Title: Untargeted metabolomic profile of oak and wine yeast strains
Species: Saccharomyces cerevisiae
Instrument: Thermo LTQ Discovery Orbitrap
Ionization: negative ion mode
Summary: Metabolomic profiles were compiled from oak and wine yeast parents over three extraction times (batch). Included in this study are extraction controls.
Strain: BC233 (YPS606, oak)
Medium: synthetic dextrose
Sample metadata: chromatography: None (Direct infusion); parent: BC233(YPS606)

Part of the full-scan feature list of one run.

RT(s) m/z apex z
14 156.991 5.3e4 -
14 277.074 5.1e4 -
14 104.036 4.6e4 -
14 485.757 4.5e4 -
14 127.002 4.4e4 -
14 266.005 3.8e4 -
14 179.057 6.6e5 -
14 131.083 2.6e5 -
14 184.002 1.5e5 -
14 154.063 1.2e5 -
14 202.904 1.0e5 -
14 228.920 7.2e4 -
14 276.848 6.6e4 -
14 205.053 6.4e4 -
14 167.044 6.1e4 -
14 216.125 6.0e4 -
14 187.042 6.0e4 -
14 139.008 5.5e4 -
14 218.878 4.4e4 -
14 382.968 4.3e4 -
14 361.008 3.9e4 -
14 186.930 3.4e4 -
14 173.094 3.4e4 -
14 180.931 2.9e4 -
14 149.046 2.7e4 -
15 359.120 2.5e5 1
15 352.225 3.8e4 -
15 341.908 3.7e4 -
15 161.046 1.6e5 -
15 336.962 4.7e4 -
15 316.715 2.8e4 -
16 183.018 5.3e4 -
16 264.161 5.3e4 -
16 225.062 4.0e4 -
16 699.487 3.8e4 -
16 317.162 3.2e4 -
16 356.883 2.9e4 -
16 145.099 4.8e4 -
17 76.970 2.5e5 -
17 283.030 8.6e4 -
